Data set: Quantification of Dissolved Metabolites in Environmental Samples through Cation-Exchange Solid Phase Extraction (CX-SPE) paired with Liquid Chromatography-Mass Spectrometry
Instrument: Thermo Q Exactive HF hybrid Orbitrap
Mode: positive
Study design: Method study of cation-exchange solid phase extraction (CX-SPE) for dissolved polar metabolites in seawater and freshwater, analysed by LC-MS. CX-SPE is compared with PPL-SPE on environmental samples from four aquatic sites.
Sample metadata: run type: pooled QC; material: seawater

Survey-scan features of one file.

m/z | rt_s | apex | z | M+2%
60.058 | 758 | 5.3e5 | - | -
377.146 | 760 | 6.8e5 | - | -
372.191 | 760 | 5.4e5 | - | -
399.128 | 760 | 1.2e5 | - | -
60.058 | 765 | 4.6e5 | - | -
167.023 | 767 | 1.3e5 | - | -
184.980 | 768 | 1.6e5 | - | -
189.005 | 769 | 2.1e5 | - | -
87.092 | 770 | 2.0e5 | - | -
173.031 | 770 | 1.2e5 | - | -
97.992 | 773 | 1.4e5 | - | -
87.092 | 793 | 2.0e5 | - | -
193.090 | 801 | 1.2e5 | - | -
144.928 | 813 | 2.5e5 | - | -
87.092 | 814 | 3.9e5 | - | -
60.058 | 822 | 4.4e5 | - | -
60.058 | 829 | 4.3e5 | - | -
60.058 | 838 | 4.2e5 | - | -
128.954 | 845 | 2.4e6 | - | -
234.918 | 845 | 2.6e5 | - | -
168.946 | 845 | 2.0e5 | - | -
274.910 | 845 | 1.3e5 | - | -
60.058 | 854 | 4.6e5 | - | -
62.983 | 854 | 3.4e5 | - | -
246.965 | 865 | 4.3e5 | 1 | 5
268.947 | 865 | 1.9e5 | 1 | -
319.107 | 866 | 5.3e5 | 1 | 4
60.058 | 866 | 5.1e5 | - | -
287.992 | 866 | 1.9e5 | 1 | -
308.940 | 866 | 1.1e5 | - | -
87.092 | 870 | 3.1e5 | - | -
60.058 | 872 | 4.5e5 | - | -
156.949 | 877 | 1.1e5 | - | -
204.913 | 885 | 2.0e5 | - | -
117.114 | 886 | 3.1e5 | - | -
306.852 | 887 | 1.4e5 | - | -
284.870 | 889 | 2.4e5 | - | -
354.027 | 890 | 1.4e5 | 1 | -
404.819 | 890 | 1.2e5 | - | -
382.837 | 893 | 3.2e5 | - | -
272.144 | 893 | 1.2e5 | - | -
60.058 | 894 | 5.4e5 | 1 | -
183.965 | 895 | 1.3e5 | - | -
61.049 | 895 | 1.3e5 | - | -
257.092 | 895 | 1.1e5 | - | -
215.081 | 896 | 2.5e6 | - | -
137.983 | 896 | 2.7e5 | - | -
133.028 | 896 | 1.6e5 | - | -
257.933 | 896 | 1.6e5 | - | -
217.077 | 897 | 1.2e5 | - | -
220.916 | 898 | 1.2e5 | - | -
142.939 | 899 | 8.0e5 | - | -
270.148 | 900 | 2.2e6 | 1 | 1
502.787 | 900 | 1.2e5 | - | -
262.888 | 902 | 8.1e5 | - | -
164.921 | 906 | 8.9e5 | - | -
306.852 | 906 | 1.3e5 | - | -
204.913 | 911 | 2.6e5 | - | -
87.092 | 922 | 4.1e5 | - | -
117.114 | 922 | 2.4e5 | - | -
162.009 | 944 | 2.1e5 | - | -
117.114 | 993 | 2.6e5 | - | -
189.160 | 1013 | 2.2e5 | 1 | -
104.107 | 1031 | 1.3e6 | - | -
60.058 | 1061 | 5.6e5 | - | -
87.092 | 1071 | 1.5e5 | - | -
87.092 | 1080 | 5.7e5 | - | -
156.991 | 1080 | 1.2e5 | - | -
175.119 | 1189 | 1.2e5 | - | -
87.092 | 1205 | 5.8e5 | - | -
179.035 | 1205 | 2.4e5 | - | -
144.928 | 1252 | 2.4e5 | - | -
128.954 | 1253 | 3.0e6 | - | -
168.946 | 1268 | 2.8e5 | - | -
97.992 | 1269 | 3.1e5 | - | -
274.910 | 1276 | 2.1e5 | - | -
234.918 | 1277 | 3.8e5 | 1 | -
143.040 | 1277 | 1.9e5 | - | -
139.018 | 1282 | 3.3e5 | - | -
202.922 | 1282 | 1.3e5 | - | -
62.982 | 1289 | 3.7e5 | - | -
87.092 | 1292 | 2.3e6 | - | -
111.092 | 1292 | 1.8e6 | - | -
126.103 | 1292 | 9.2e5 | - | -
97.077 | 1292 | 8.8e5 | - | -
103.087 | 1292 | 7.3e5 | - | -
109.076 | 1292 | 6.0e5 | - | -
96.056 | 1292 | 4.2e5 | - | -
117.103 | 1292 | 3.5e5 | - | -
142.098 | 1292 | 3.5e5 | - | -
88.076 | 1292 | 3.1e5 | - | -
154.098 | 1292 | 2.7e5 | - | -
127.087 | 1292 | 2.7e5 | - | -
115.087 | 1292 | 2.7e5 | - | -
165.114 | 1292 | 2.5e5 | - | -
150.103 | 1292 | 2.4e5 | - | -
116.082 | 1292 | 2.3e5 | - | -
99.092 | 1292 | 2.0e5 | - | -
151.098 | 1292 | 1.9e5 | - | -
138.103 | 1292 | 1.8e5 | - | -
129.102 | 1292 | 1.4e5 | - | -
144.077 | 1292 | 1.1e5 | - | -
